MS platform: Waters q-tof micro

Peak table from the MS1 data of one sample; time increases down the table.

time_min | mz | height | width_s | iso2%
5.30 | 304.302 | 7.6e2 | 3 | -
5.30 | 321.313 | 4.7e2 | 2 | -
5.30 | 135.083 | 7.4e2 | 2 | -
5.30 | 339.345 | 7.1e2 | 3 | -
5.30 | 526.431 | 5.8e2 | 4 | -
5.31 | 593.500 | 8.4e2 | 1 | -
5.31 | 393.301 | 5.8e2 | 4 | -
5.31 | 723.512 | 1.1e3 | 2 | -
5.31 | 710.517 | 7.5e2 | 2 | -
5.31 | 283.182 | 5.0e2 | 1 | -
5.31 | 114.092 | 8.2e2 | 2 | -
5.31 | 413.272 | 4.5e2 | 2 | -
5.32 | 631.467 | 6.9e2 | 2 | -
5.32 | 239.150 | 1.1e3 | 14 | -
5.32 | 665.468 | 8.4e2 | 2 | -
5.32 | 686.455 | 7.2e2 | 3 | -
5.32 | 717.387 | 8.7e2 | 2 | -
5.32 | 133.086 | 6.2e2 | 2 | -
5.33 | 574.522 | 8.2e2 | 2 | -
5.33 | 723.522 | 7.3e2 | 2 | -
5.33 | 657.481 | 5.5e2 | 2 | -
5.33 | 736.536 | 1.2e3 | 5 | -
5.33 | 784.582 | 1.0e3 | 2 | -
5.33 | 512.410 | 5.8e2 | 4 | -
5.33 | 707.505 | 9.8e2 | 3 | -
5.33 | 723.502 | 8.0e2 | 3 | -
5.33 | 226.949 | 6.2e2 | 2 | -
5.33 | 144.982 | 5.7e2 | 2 | -
5.33 | 605.473 | 5.4e2 | 1 | -
5.33 | 631.477 | 5.3e2 | 2 | -
5.33 | 724.491 | 4.6e2 | 2 | -
5.34 | 574.536 | 6.3e2 | 2 | -
5.34 | 482.404 | 5.5e2 | 4 | -
5.34 | 665.457 | 1.1e3 | 3 | -
5.34 | 279.094 | 7.4e2 | 10 | -
5.34 | 569.433 | 5.2e2 | 3 | -
5.34 | 111.046 | 5.5e2 | 2 | -
5.34 | 181.036 | 5.2e2 | 4 | -
5.35 | 167.154 | 8.7e2 | 9 | -
5.35 | 703.414 | 8.0e2 | 6 | -
5.35 | 723.538 | 4.6e2 | 2 | -
5.36 | 283.177 | 6.9e2 | 3 | -
5.37 | 226.952 | 8.3e2 | 17 | -
5.37 | 145.021 | 5.7e2 | 2 | -
5.38 | 135.085 | 7.3e2 | 3 | -
5.38 | 327.204 | 5.5e2 | 4 | -
5.38 | 393.293 | 5.4e2 | 10 | -
5.38 | 102.135 | 7.3e2 | 1 | -
5.38 | 195.124 | 1.2e3 | 8 | -
5.38 | 570.452 | 8.9e2 | 2 | -
5.38 | 133.086 | 4.7e2 | 7 | -
5.39 | 288.924 | 9.6e2 | 1 | -
5.39 | 569.422 | 6.4e2 | 2 | -
5.39 | 828.690 | 4.6e2 | 2 | -
5.39 | 226.950 | 7.0e2 | 4 | -
5.39 | 778.656 | 4.7e2 | 2 | -
5.39 | 647.487 | 4.7e2 | 2 | -
5.40 | 665.468 | 7.3e2 | 1 | -
5.40 | 283.172 | 4.8e2 | 3 | -
5.40 | 686.441 | 1.0e3 | 4 | -
5.40 | 279.092 | 5.0e2 | 6 | -
5.40 | 552.388 | 5.2e2 | 1 | -
5.41 | 179.034 | 7.0e2 | 2 | -
5.41 | 150.027 | 5.1e2 | 7 | -
5.41 | 548.547 | 4.7e2 | 2 | -
5.41 | 308.212 | 4.6e2 | 1 | -
5.41 | 590.487 | 4.6e2 | 1 | -
5.41 | 151.099 | 4.7e2 | 2 | -
5.42 | 723.510 | 8.8e2 | 3 | -
5.42 | 569.432 | 8.7e2 | 3 | -
5.42 | 128.143 | 4.7e2 | 4 | -
5.42 | 125.108 | 5.7e2 | 2 | -
5.42 | 181.039 | 5.0e2 | 1 | -
5.42 | 167.156 | 8.0e2 | 1 | -
5.43 | 339.348 | 7.0e2 | 3 | -
5.43 | 556.440 | 4.7e2 | 3 | -
5.43 | 551.886 | 1.3e3 | 2 | -
5.43 | 482.402 | 5.5e2 | 1 | -
5.44 | 551.877 | 1.2e3 | 5 | -
5.44 | 350.248 | 7.1e2 | 2 | -
5.44 | 365.273 | 6.4e2 | 1 | -
5.44 | 84.960 | 9.6e2 | 5 | -
5.44 | 350.260 | 7.8e2 | 2 | -
5.44 | 279.095 | 6.5e2 | 3 | -
5.44 | 574.516 | 5.1e2 | 1 | -
5.45 | 634.718 | 1.1e3 | 2 | -
5.45 | 195.120 | 8.2e2 | 6 | -
5.45 | 236.170 | 5.0e2 | 5 | -
5.45 | 968.483 | 6.2e2 | 4 | -
5.45 | 666.457 | 4.9e2 | 2 | -
5.45 | 900.492 | 1.1e3 | 5 | -
5.46 | 826.485 | 8.1e2 | 2 | -
5.46 | 804.508 | 7.3e2 | 2 | -
5.46 | 1169.776 | 6.7e2 | 2 | -
5.46 | 591.391 | 5.7e2 | 2 | -
5.47 | 1135.271 | 8.5e2 | 2 | -
5.47 | 103.062 | 7.5e2 | 1 | -
5.47 | 780.510 | 7.3e2 | 1 | -
5.47 | 901.500 | 6.1e2 | 2 | -
5.47 | 804.495 | 5.6e2 | 3 | -
5.47 | 1121.778 | 5.1e2 | 1 | -
5.47 | 779.606 | 1.3e3 | 2 | -
5.47 | 84.969 | 5.2e2 | 1 | -
5.47 | 129.053 | 5.1e2 | 6 | -
5.47 | 1099.298 | 5.1e2 | 2 | -
5.47 | 236.166 | 6.3e2 | 2 | -
5.47 | 103.013 | 5.9e2 | 2 | -
5.48 | 740.029 | 1.1e3 | 3 | -
5.48 | 526.428 | 6.8e2 | 4 | -
5.48 | 107.050 | 8.2e2 | 2 | -
5.48 | 901.484 | 6.6e2 | 1 | -
5.48 | 686.439 | 5.5e2 | 2 | -
5.48 | 114.092 | 4.7e2 | 2 | -
5.49 | 665.454 | 1.1e3 | 3 | -
5.49 | 736.549 | 1.1e3 | 1 | -
5.49 | 512.415 | 4.5e2 | 4 | -
5.49 | 167.070 | 1.1e3 | 2 | -
5.49 | 149.059 | 9.4e2 | 2 | -
5.49 | 710.527 | 6.5e2 | 4 | -
5.49 | 240.232 | 6.1e2 | 2 | -
5.50 | 149.068 | 7.0e2 | 1 | -
5.50 | 139.126 | 6.0e2 | 2 | -
5.50 | 572.426 | 5.0e2 | 1 | -
5.50 | 736.534 | 9.8e2 | 2 | -
5.50 | 696.653 | 5.9e2 | 3 | -
5.51 | 707.485 | 9.6e2 | 2 | -
5.51 | 685.457 | 9.4e2 | 3 | -
5.51 | 421.350 | 6.3e2 | 1 | -
5.51 | 758.216 | 4.7e2 | 2 | -
5.51 | 697.650 | 4.9e2 | 1 | -
5.52 | 686.440 | 7.9e2 | 2 | -
5.53 | 707.496 | 1.1e3 | 3 | -
5.53 | 217.106 | 6.5e2 | 2 | -
5.53 | 468.382 | 6.2e2 | 6 | -
5.53 | 100.112 | 5.8e2 | 14 | -
5.53 | 151.095 | 5.6e2 | 8 | -
5.53 | 288.921 | 5.5e2 | 4 | -
5.54 | 723.510 | 8.4e2 | 2 | -
5.54 | 219.178 | 5.3e2 | 4 | -
5.55 | 703.409 | 6.8e2 | 5 | -
5.55 | 133.085 | 5.8e2 | 3 | -
5.55 | 128.143 | 6.5e2 | 3 | -
5.55 | 605.516 | 5.4e2 | 1 | -
5.55 | 135.084 | 7.4e2 | 1 | -
5.55 | 339.345 | 6.4e2 | 9 | -
5.55 | 145.017 | 5.7e2 | 6 | -
5.55 | 665.434 | 4.8e2 | 2 | -
5.56 | 551.369 | 1.2e3 | 6 | -
5.56 | 144.983 | 8.2e2 | 8 | -
5.56 | 475.405 | 5.2e2 | 2 | -
5.56 | 638.659 | 7.9e2 | 2 | -
5.56 | 611.629 | 7.4e2 | 2 | -
5.57 | 638.647 | 6.2e2 | 2 | -
5.57 | 394.342 | 4.9e2 | 2 | -
5.57 | 150.027 | 5.0e2 | 5 | -
5.57 | 339.350 | 4.7e2 | 3 | -
5.57 | 139.128 | 8.1e2 | 2 | -
5.57 | 551.871 | 7.1e2 | 4 | -
5.57 | 133.087 | 6.5e2 | 3 | -
5.57 | 737.533 | 5.7e2 | 2 | -
5.57 | 332.331 | 4.7e2 | 6 | -
5.58 | 326.375 | 1.0e3 | 4 | -
5.58 | 723.520 | 8.2e2 | 2 | -
5.58 | 135.083 | 7.0e2 | 4 | -
5.58 | 195.122 | 9.5e2 | 13 | -
5.59 | 393.296 | 7.0e2 | 3 | -
5.59 | 686.438 | 8.6e2 | 6 | -
5.59 | 737.555 | 5.8e2 | 3 | -
5.59 | 736.543 | 7.5e2 | 2 | -
5.59 | 130.165 | 5.0e2 | 2 | -
5.59 | 219.171 | 4.7e2 | 2 | -
5.60 | 288.924 | 5.5e2 | 3 | -
5.60 | 570.464 | 6.5e2 | 2 | -
5.60 | 167.165 | 6.4e2 | 1 | -
5.60 | 181.033 | 4.5e2 | 3 | -
5.61 | 759.210 | 5.3e2 | 2 | -
5.61 | 707.492 | 9.3e2 | 3 | -
5.61 | 283.179 | 7.1e2 | 3 | -
5.61 | 149.033 | 1.2e3 | 2 | -
5.61 | 570.451 | 6.5e2 | 3 | -
5.61 | 164.012 | 4.8e2 | 8 | -
5.62 | 146.982 | 6.6e2 | 2 | -
5.62 | 468.390 | 5.1e2 | 4 | -
5.62 | 89.063 | 4.6e2 | 1 | -
5.62 | 723.509 | 6.0e2 | 2 | -
5.62 | 219.181 | 5.2e2 | 2 | -
5.62 | 614.474 | 4.6e2 | 1 | -
5.63 | 665.454 | 7.9e2 | 6 | -
5.63 | 551.880 | 9.8e2 | 5 | -
5.63 | 526.431 | 6.1e2 | 3 | -
5.63 | 240.231 | 4.8e2 | 3 | -
5.64 | 321.316 | 5.1e2 | 5 | -
5.64 | 103.956 | 7.2e2 | 9 | -
5.64 | 556.436 | 5.1e2 | 6 | -
5.64 | 703.408 | 4.9e2 | 1 | -
5.64 | 339.348 | 4.7e2 | 1 | -
5.65 | 288.923 | 6.5e2 | 1 | -
5.65 | 181.035 | 5.0e2 | 1 | -
5.65 | 304.304 | 4.7e2 | 3 | -
5.65 | 179.035 | 9.9e2 | 4 | -
5.65 | 130.159 | 7.0e2 | 12 | -
5.66 | 562.561 | 8.1e2 | 2 | -
5.66 | 737.558 | 5.7e2 | 3 | -
5.66 | 562.552 | 8.1e2 | 2 | -
5.66 | 618.521 | 1.2e3 | 1 | -
5.66 | 720.524 | 5.3e2 | 2 | -
5.66 | 178.156 | 5.2e2 | 2 | -
5.67 | 219.176 | 5.3e2 | 5 | -
5.67 | 665.457 | 9.7e2 | 6 | -
5.67 | 570.467 | 4.5e2 | 3 | -
5.67 | 529.460 | 5.8e2 | 3 | -
5.68 | 167.155 | 9.2e2 | 5 | -
5.68 | 135.085 | 7.1e2 | 3 | -
5.68 | 393.299 | 5.4e2 | 2 | -
5.68 | 239.149 | 9.6e2 | 7 | -
5.68 | 279.094 | 6.6e2 | 9 | -
5.68 | 100.112 | 4.9e2 | 2 | -
5.69 | 607.488 | 6.4e2 | 1 | -
5.69 | 607.461 | 7.8e2 | 1 | -
5.69 | 608.475 | 6.7e2 | 2 | -
5.69 | 720.564 | 5.7e2 | 3 | -
5.69 | 591.495 | 1.2e3 | 2 | -
5.70 | 283.178 | 7.1e2 | 1 | -
5.70 | 164.012 | 5.4e2 | 6 | -
5.70 | 667.519 | 1.0e3 | 2 | -
5.70 | 130.160 | 8.7e2 | 5 | -
5.70 | 339.343 | 7.5e2 | 6 | -
5.70 | 482.406 | 5.2e2 | 5 | -
5.71 | 239.146 | 7.3e2 | 3 | -
5.71 | 288.920 | 5.8e2 | 4 | -
5.71 | 145.017 | 5.0e2 | 5 | -
5.72 | 128.145 | 7.3e2 | 3 | -
5.72 | 526.430 | 5.3e2 | 2 | -
5.73 | 186.223 | 1.1e3 | 4 | -
5.73 | 239.151 | 8.7e2 | 2 | -
5.73 | 84.962 | 6.3e2 | 2 | -
5.74 | 722.527 | 1.1e3 | 2 | -
5.74 | 740.630 | 6.5e2 | 2 | -
5.74 | 151.097 | 6.0e2 | 7 | -
5.74 | 526.442 | 5.7e2 | 2 | -
5.74 | 707.495 | 1.1e3 | 7 | -
5.74 | 195.122 | 1.1e3 | 8 | -
5.74 | 326.373 | 5.0e2 | 2 | -
5.74 | 551.501 | 5.0e2 | 1 | -
5.74 | 722.497 | 1.1e3 | 2 | -
5.74 | 702.429 | 8.3e2 | 2 | -
5.74 | 269.968 | 6.3e2 | 4 | -
5.75 | 608.468 | 7.1e2 | 1 | -
5.75 | 167.153 | 8.7e2 | 4 | -
5.75 | 591.497 | 8.4e2 | 1 | -
5.75 | 526.427 | 6.0e2 | 2 | -
5.76 | 617.516 | 8.3e2 | 3 | -
5.76 | 660.507 | 6.1e2 | 2 | -
5.76 | 643.517 | 5.8e2 | 4 | -
5.76 | 659.512 | 7.4e2 | 2 | -
5.76 | 219.177 | 5.8e2 | 6 | -
5.76 | 736.540 | 7.5e2 | 2 | -
5.76 | 665.449 | 7.2e2 | 3 | -
5.76 | 158.964 | 7.2e2 | 14 | -
5.76 | 700.247 | 5.4e2 | 2 | -
5.77 | 164.014 | 5.0e2 | 1 | -
5.77 | 304.300 | 4.8e2 | 2 | -
5.77 | 339.347 | 7.0e2 | 4 | -
5.77 | 145.018 | 6.6e2 | 7 | -
5.77 | 394.336 | 5.7e2 | 2 | -
5.78 | 288.924 | 7.0e2 | 3 | -
5.78 | 240.234 | 6.0e2 | 2 | -
5.78 | 707.491 | 1.1e3 | 11 | -
5.78 | 239.147 | 7.8e2 | 3 | -
5.78 | 144.981 | 7.2e2 | 2 | -
5.78 | 643.534 | 4.5e2 | 2 | -
5.79 | 217.104 | 4.7e2 | 3 | -
5.79 | 700.257 | 8.1e2 | 2 | -
5.79 | 125.986 | 8.0e2 | 11 | -
5.79 | 279.093 | 6.2e2 | 3 | -
5.80 | 526.428 | 4.8e2 | 2 | -
5.81 | 220.937 | 4.8e2 | 2 | -
5.81 | 648.539 | 4.7e2 | 2 | -
5.81 | 144.982 | 8.5e2 | 6 | -
5.81 | 696.612 | 6.2e2 | 2 | -
5.81 | 181.032 | 4.8e2 | 4 | -
5.81 | 339.344 | 5.4e2 | 4 | -
5.82 | 350.254 | 8.1e2 | 3 | -
5.82 | 482.406 | 6.3e2 | 3 | -
5.83 | 219.181 | 8.7e2 | 1 | -
5.83 | 649.478 | 7.3e2 | 2 | -
5.83 | 512.414 | 5.7e2 | 6 | -
5.83 | 181.036 | 6.2e2 | 5 | -
5.83 | 89.060 | 5.6e2 | 7 | -
5.83 | 701.563 | 8.0e2 | 2 | -
5.84 | 139.123 | 6.2e2 | 4 | -
5.84 | 701.252 | 5.3e2 | 3 | -
5.84 | 100.112 | 6.0e2 | 4 | -
5.84 | 226.180 | 4.9e2 | 8 | -
5.84 | 526.423 | 4.9e2 | 2 | -
5.84 | 696.614 | 4.5e2 | 3 | -
5.84 | 551.377 | 4.8e2 | 1 | -
5.85 | 674.602 | 5.2e2 | 2 | -
5.85 | 736.538 | 9.3e2 | 1 | -
5.85 | 664.626 | 8.4e2 | 2 | -
5.85 | 279.094 | 7.4e2 | 7 | -
5.85 | 696.604 | 5.1e2 | 2 | -
5.85 | 145.016 | 4.8e2 | 2 | -
5.85 | 674.616 | 4.6e2 | 1 | -
5.86 | 665.463 | 6.6e2 | 2 | -
5.86 | 217.105 | 5.0e2 | 2 | -
5.86 | 393.304 | 7.4e2 | 2 | -
5.86 | 700.252 | 6.1e2 | 2 | -
5.87 | 709.523 | 1.1e3 | 3 | -
5.87 | 226.950 | 8.5e2 | 3 | -
5.87 | 219.179 | 5.7e2 | 1 | -
5.87 | 621.482 | 5.4e2 | 3 | -
5.87 | 158.962 | 4.8e2 | 2 | -
5.89 | 697.636 | 6.1e2 | 2 | -
5.89 | 84.961 | 1.0e3 | 2 | -
5.89 | 339.348 | 7.4e2 | 2 | -
5.89 | 288.923 | 7.2e2 | 3 | -
5.89 | 133.089 | 6.4e2 | 1 | -
5.90 | 326.388 | 1.1e3 | 1 | -
5.90 | 220.934 | 6.4e2 | 3 | -
5.91 | 421.355 | 4.7e2 | 3 | -
5.91 | 703.418 | 4.7e2 | 2 | -
5.91 | 327.200 | 4.7e2 | 3 | -
5.92 | 151.097 | 6.4e2 | 3 | -
5.92 | 181.036 | 5.5e2 | 6 | -
5.92 | 158.966 | 5.8e2 | 2 | -
5.92 | 219.176 | 8.4e2 | 12 | -
5.92 | 283.174 | 7.0e2 | 4 | -
5.92 | 736.552 | 5.7e2 | 1 | -
5.93 | 722.550 | 5.6e2 | 2 | -
5.93 | 239.151 | 9.9e2 | 2 | -
5.93 | 512.416 | 6.3e2 | 2 | -
5.93 | 133.069 | 5.3e2 | 2 | -
5.93 | 105.955 | 5.0e2 | 1 | -
5.94 | 686.438 | 8.8e2 | 3 | -
5.94 | 279.092 | 7.6e2 | 6 | -
5.94 | 150.026 | 5.8e2 | 1 | -
5.94 | 164.013 | 5.3e2 | 7 | -
5.94 | 103.956 | 7.7e2 | 4 | -
5.94 | 665.458 | 6.6e2 | 6 | -
5.94 | 570.464 | 6.0e2 | 3 | -
5.94 | 304.302 | 5.7e2 | 2 | -
5.95 | 570.454 | 5.0e2 | 6 | -
5.95 | 288.929 | 9.4e2 | 1 | -
5.95 | 737.545 | 4.7e2 | 2 | -
5.96 | 710.521 | 5.4e2 | 2 | -
5.96 | 658.508 | 4.6e2 | 5 | -
5.96 | 526.426 | 6.9e2 | 4 | -
5.96 | 304.296 | 5.2e2 | 2 | -
5.97 | 114.092 | 7.8e2 | 3 | -
5.97 | 834.234 | 4.9e2 | 1 | -
5.97 | 327.203 | 5.7e2 | 2 | -
5.97 | 173.082 | 5.2e2 | 2 | -
5.97 | 512.415 | 6.5e2 | 2 | -
5.97 | 701.563 | 4.6e2 | 2 | -
5.98 | 151.097 | 4.9e2 | 3 | -
5.99 | 339.346 | 7.6e2 | 7 | -
5.99 | 326.377 | 1.1e3 | 5 | -
5.99 | 144.983 | 7.8e2 | 11 | -
5.99 | 723.518 | 7.1e2 | 2 | -
5.99 | 748.607 | 5.5e2 | 1 | -
6.00 | 834.245 | 9.4e2 | 3 | -
6.00 | 707.502 | 8.7e2 | 3 | -
6.00 | 90.975 | 4.7e2 | 3 | -
6.00 | 664.482 | 7.2e2 | 2 | -
6.00 | 570.448 | 5.5e2 | 2 | -
6.00 | 736.540 | 6.3e2 | 3 | -
6.00 | 468.385 | 4.6e2 | 6 | -
6.01 | 833.243 | 1.2e3 | 3 | -
6.01 | 239.153 | 9.1e2 | 2 | -
6.01 | 327.202 | 5.2e2 | 2 | -
6.01 | 835.255 | 5.8e2 | 3 | -
6.02 | 150.025 | 5.1e2 | 6 | -
6.02 | 130.161 | 1.2e3 | 1 | -
6.02 | 686.444 | 6.4e2 | 3 | -
6.02 | 570.465 | 5.8e2 | 3 | -
6.02 | 703.403 | 5.8e2 | 4 | -
6.02 | 482.404 | 5.5e2 | 4 | -
6.03 | 393.297 | 5.3e2 | 5 | -
6.03 | 614.487 | 4.6e2 | 2 | -
6.03 | 151.099 | 5.5e2 | 3 | -
6.03 | 304.296 | 5.5e2 | 2 | -
6.03 | 350.262 | 5.4e2 | 3 | -
6.03 | 158.964 | 8.0e2 | 7 | -
6.03 | 167.155 | 6.9e2 | 6 | -
6.03 | 164.015 | 5.7e2 | 5 | -
6.03 | 226.180 | 5.5e2 | 2 | -
6.03 | 181.036 | 5.0e2 | 1 | -
6.04 | 179.035 | 9.2e2 | 8 | -
6.04 | 283.174 | 6.5e2 | 3 | -
6.04 | 326.380 | 1.1e3 | 1 | -
6.04 | 709.512 | 1.1e3 | 3 | -
6.04 | 100.116 | 5.2e2 | 3 | -
6.04 | 288.928 | 8.2e2 | 3 | -
6.04 | 302.142 | 4.6e2 | 2 | -
6.06 | 145.017 | 7.5e2 | 4 | -
6.06 | 616.576 | 6.8e2 | 2 | -
6.06 | 512.416 | 5.3e2 | 4 | -
6.06 | 89.059 | 4.5e2 | 5 | -
6.06 | 164.010 | 5.2e2 | 4 | -
